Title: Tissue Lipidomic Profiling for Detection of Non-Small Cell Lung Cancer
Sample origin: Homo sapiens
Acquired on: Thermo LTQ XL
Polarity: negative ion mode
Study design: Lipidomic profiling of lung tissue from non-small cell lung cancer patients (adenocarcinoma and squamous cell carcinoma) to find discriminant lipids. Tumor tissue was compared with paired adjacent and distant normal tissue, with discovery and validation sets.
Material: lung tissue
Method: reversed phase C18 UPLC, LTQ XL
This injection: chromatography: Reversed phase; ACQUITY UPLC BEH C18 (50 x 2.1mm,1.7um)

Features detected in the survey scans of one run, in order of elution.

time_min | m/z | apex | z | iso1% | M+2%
15.16 | 1009.7484 | 2.3e5 | 1 | 61 | -
15.16 | 802.5596 | 4.8e4 | - | - | -
15.16 | 615.0087 | 4.5e4 | - | - | -
15.19 | 1035.7642 | 1.2e5 | 1 | 66 | -
15.22 | 900.6702 | 7.8e4 | - | - | -
15.25 | 571.0018 | 4.8e4 | - | - | -
15.25 | 298.9760 | 4.6e4 | - | - | -
15.25 | 301.0087 | 4.4e4 | - | - | -
15.25 | 500.9799 | 4.4e4 | - | - | -
15.25 | 308.9789 | 4.1e4 | - | - | -
15.27 | 172.8669 | 6.1e4 | - | - | -
15.30 | 708.6512 | 1.5e5 | 1 | 47 | -
15.30 | 501.0349 | 4.8e4 | - | - | -
15.30 | 266.9863 | 4.8e4 | - | - | -
15.30 | 496.9862 | 4.4e4 | - | - | -
15.30 | 128.9583 | 4.4e4 | - | - | -
15.33 | 212.9784 | 5.0e4 | - | - | -
15.33 | 157.0509 | 4.4e4 | - | - | -
15.36 | 838.6702 | 9.1e4 | - | - | -
15.36 | 812.6544 | 8.4e4 | - | - | -
15.36 | 225.0121 | 6.0e4 | - | - | -
15.36 | 143.8640 | 5.5e4 | - | - | -
15.39 | 240.8549 | 1.2e5 | - | - | -
15.39 | 166.8321 | 6.8e4 | - | - | -
15.42 | 238.8579 | 1.8e5 | - | - | -
15.42 | 187.8601 | 1.3e5 | - | - | -
15.42 | 187.8415 | 5.4e4 | - | - | -
15.42 | 381.0161 | 4.0e4 | - | - | -
15.44 | 141.8669 | 7.4e4 | - | - | -
15.44 | 944.7330 | 4.7e4 | - | - | -
15.47 | 1037.7795 | 1.8e5 | 1 | 59 | -
15.47 | 985.7480 | 8.2e4 | - | - | -
15.47 | 988.7747 | 8.0e4 | - | - | -
15.47 | 680.6561 | 5.8e4 | - | - | -
15.47 | 123.9008 | 4.0e4 | - | - | -
15.47 | 525.0173 | 3.8e4 | - | - | -
15.50 | 710.6669 | 4.7e4 | - | - | -
15.50 | 118.0398 | 4.3e4 | - | - | -
15.53 | 542.9900 | 4.7e4 | - | - | -
15.56 | 722.6671 | 1.3e5 | 1 | 55 | -
15.56 | 192.9280 | 5.1e4 | - | - | -
15.56 | 359.0116 | 5.0e4 | - | - | -
15.56 | 489.0172 | 4.9e4 | - | - | -
15.56 | 163.8385 | 4.7e4 | - | - | -
15.58 | 154.9727 | 7.3e4 | - | - | -
15.58 | 161.8415 | 5.6e4 | - | - | -
15.58 | 152.9770 | 5.0e4 | - | - | -
15.58 | 409.0099 | 4.7e4 | - | - | -
15.58 | 293.0037 | 4.6e4 | - | - | -
15.61 | 197.9623 | 1.0e5 | - | - | -
15.61 | 394.8905 | 5.7e4 | - | - | -
15.61 | 182.0743 | 4.2e4 | - | - | -
15.64 | 262.8797 | 1.1e5 | - | - | -
15.64 | 326.9032 | 6.5e4 | - | - | -
15.64 | 106.0397 | 5.2e4 | - | - | -
15.64 | 127.0000 | 3.6e4 | - | - | -
15.67 | 862.6839 | 6.5e4 | - | - | -
15.67 | 170.9432 | 6.0e4 | - | - | -
15.67 | 137.0232 | 4.1e4 | - | - | -
15.70 | 254.7745 | 1.5e5 | - | - | -
15.70 | 158.8457 | 1.3e5 | - | - | -
15.70 | 218.8166 | 8.9e4 | - | - | -
15.70 | 220.8136 | 7.3e4 | - | - | -
15.70 | 205.8390 | 6.4e4 | - | - | -
15.70 | 257.8190 | 5.7e4 | - | - | -
15.70 | 255.8219 | 5.5e4 | - | - | -
15.70 | 125.8719 | 5.3e4 | - | - | -
15.72 | 252.7774 | 2.3e5 | - | - | -
15.72 | 189.8572 | 9.0e4 | - | - | -
15.72 | 724.6824 | 8.0e4 | - | - | -
15.72 | 201.8012 | 7.3e4 | - | - | -
15.72 | 287.7466 | 6.9e4 | - | - | -
15.72 | 768.7086 | 6.4e4 | - | - | -
15.72 | 289.7435 | 5.2e4 | - | - | -
15.72 | 173.0021 | 4.3e4 | - | - | -
15.72 | 575.0144 | 4.2e4 | - | - | -
15.72 | 447.0272 | 4.1e4 | - | - | -
15.75 | 403.0196 | 4.8e4 | - | - | -
15.75 | 150.0008 | 4.5e4 | - | - | -
15.75 | 186.9816 | 4.4e4 | - | - | -
15.75 | 461.0236 | 4.0e4 | - | - | -
15.78 | 1039.7955 | 8.9e4 | 1 | 76 | -
15.78 | 561.0175 | 5.2e4 | - | - | -
15.78 | 428.9800 | 5.2e4 | - | - | -
15.78 | 501.0177 | 4.8e4 | - | - | -
15.81 | 723.4790 | 8.9e4 | 2 | 90 | -
15.81 | 240.0583 | 6.6e4 | - | - | -
15.81 | 297.0469 | 6.4e4 | - | - | -
15.81 | 164.9958 | 4.8e4 | - | - | -
15.81 | 209.0660 | 4.6e4 | - | - | -
15.84 | 216.9881 | 5.7e4 | - | - | -
15.84 | 600.9917 | 5.1e4 | - | - | -
15.84 | 474.2858 | 4.8e4 | - | - | -
15.84 | 369.0356 | 4.5e4 | - | - | -
15.84 | 583.0401 | 4.3e4 | - | - | -
15.86 | 463.0211 | 5.9e4 | - | - | -
15.86 | 481.0296 | 4.5e4 | - | - | -
15.89 | 729.6772 | 5.2e4 | - | - | -
15.89 | 488.9795 | 4.5e4 | - | - | -
15.89 | 407.0130 | 4.5e4 | - | - | -
15.92 | 581.0045 | 5.8e4 | - | - | -
15.92 | 750.6986 | 5.1e4 | - | - | -
15.92 | 475.0203 | 5.0e4 | - | - | -
15.92 | 622.9941 | 5.0e4 | - | - | -
15.95 | 595.0199 | 4.6e4 | - | - | -
15.95 | 277.0091 | 4.6e4 | - | - | -
15.95 | 238.8579 | 4.6e4 | - | - | -
15.97 | 477.0171 | 5.9e4 | - | - | -
15.97 | 159.0654 | 4.2e4 | - | - | -
16.03 | 197.0019 | 5.5e4 | - | - | -
16.03 | 557.0047 | 5.3e4 | - | - | -
16.03 | 496.9862 | 5.0e4 | - | - | -
16.03 | 545.0244 | 4.8e4 | - | - | -
16.03 | 440.9801 | 4.2e4 | - | - | -
16.03 | 127.0001 | 3.9e4 | - | - | -
16.08 | 563.0145 | 6.3e4 | - | - | -
16.08 | 579.0268 | 4.3e4 | - | - | -
16.08 | 613.0104 | 4.2e4 | - | - | -
16.08 | 132.8666 | 4.0e4 | - | - | -
16.11 | 257.0018 | 6.1e4 | - | - | -
16.11 | 485.0239 | 4.5e4 | - | - | -
16.11 | 591.0082 | 4.0e4 | - | - | -
16.11 | 162.0187 | 3.9e4 | - | - | -
16.14 | 669.0195 | 6.0e4 | - | - | -
16.14 | 454.9771 | 4.2e4 | - | - | -
16.17 | 501.0353 | 5.1e4 | - | - | -
16.17 | 130.0861 | 4.8e4 | - | - | -
16.17 | 393.0161 | 4.5e4 | - | - | -
16.19 | 232.9307 | 7.3e4 | - | - | -
16.19 | 544.9860 | 4.9e4 | - | - | -
16.19 | 288.1969 | 4.4e4 | - | - | -
16.22 | 541.0114 | 5.6e4 | - | - | -
16.22 | 298.9760 | 5.5e4 | - | - | -
16.22 | 219.0040 | 5.2e4 | - | - | -
16.22 | 413.0236 | 4.7e4 | - | - | -
16.25 | 729.1855 | 5.4e4 | - | - | -
16.25 | 452.9802 | 5.2e4 | - | - | -
16.25 | 369.0356 | 4.6e4 | - | - | -
16.25 | 566.9886 | 4.6e4 | - | - | -
16.25 | 655.0012 | 4.6e4 | - | - | -
16.25 | 793.1982 | 4.0e4 | - | - | -
16.28 | 229.0087 | 4.7e4 | - | - | -
16.28 | 590.9888 | 4.5e4 | - | - | -
16.28 | 509.0235 | 4.4e4 | - | - | -
16.30 | 308.9789 | 5.3e4 | - | - | -
16.33 | 201.8012 | 8.6e4 | - | - | -
16.33 | 359.0117 | 5.2e4 | - | - | -
16.33 | 136.0504 | 4.2e4 | - | - | -
16.39 | 581.0249 | 4.8e4 | - | - | -
16.39 | 131.0335 | 4.7e4 | - | - | -
16.42 | 597.0187 | 5.4e4 | - | - | -
16.42 | 333.0170 | 5.2e4 | - | - | -
16.42 | 525.0174 | 5.1e4 | - | - | -
16.42 | 266.1513 | 5.0e4 | - | - | -
16.42 | 102.9474 | 5.0e4 | - | - | -
16.42 | 171.0653 | 4.8e4 | - | - | -
16.42 | 313.0093 | 4.3e4 | - | - | -
16.44 | 128.8768 | 1.2e5 | - | - | -
16.44 | 207.1019 | 1.1e5 | - | - | -
16.44 | 161.8414 | 9.9e4 | - | - | -
16.44 | 207.8360 | 9.2e4 | - | - | -
16.44 | 205.8389 | 8.7e4 | - | - | -
16.44 | 136.9086 | 8.0e4 | - | - | -
16.44 | 172.8669 | 7.3e4 | - | - | -
16.44 | 125.8719 | 6.5e4 | - | - | -
16.44 | 571.0017 | 5.2e4 | - | - | -
16.44 | 198.9815 | 5.2e4 | - | - | -
16.44 | 242.1758 | 4.6e4 | - | - | -
16.44 | 253.0100 | 3.9e4 | - | - | -
16.47 | 126.8798 | 1.5e5 | - | - | -
16.47 | 299.0986 | 8.7e4 | - | - | -
16.47 | 143.8640 | 6.9e4 | - | - | -
16.50 | 266.9865 | 5.4e4 | - | - | -
16.50 | 531.0267 | 5.1e4 | - | - | -
16.50 | 399.0252 | 5.0e4 | - | - | -
16.50 | 600.9915 | 4.8e4 | - | - | -
16.53 | 112.9809 | 5.0e4 | - | - | -
16.53 | 651.0286 | 4.7e4 | - | - | -
16.53 | 489.0172 | 4.6e4 | - | - | -
16.53 | 299.0123 | 4.6e4 | - | - | -
16.56 | 255.9290 | 5.7e4 | - | - | -
16.56 | 181.8365 | 4.9e4 | - | - | -
16.58 | 577.0117 | 5.8e4 | - | - | -
16.58 | 289.7435 | 5.6e4 | - | - | -
16.61 | 287.7465 | 6.2e4 | - | - | -
16.64 | 440.9801 | 4.3e4 | - | - | -
16.67 | 497.0240 | 5.8e4 | - | - | -
16.67 | 451.0382 | 5.4e4 | - | - | -
16.67 | 162.0187 | 4.4e4 | - | - | -
16.67 | 345.0143 | 4.2e4 | - | - | -
16.67 | 311.0122 | 4.1e4 | - | - | -
16.69 | 150.0008 | 5.0e4 | - | - | -
16.69 | 288.1969 | 4.7e4 | - | - | -
16.69 | 346.9773 | 4.3e4 | - | - | -
16.72 | 617.0053 | 5.7e4 | - | - | -
16.72 | 561.0174 | 5.6e4 | - | - | -
16.75 | 154.9727 | 1.2e5 | - | - | -
16.75 | 152.9770 | 8.5e4 | - | - | -
16.75 | 367.9063 | 5.6e4 | - | - | -
16.75 | 403.0195 | 5.0e4 | - | - | -
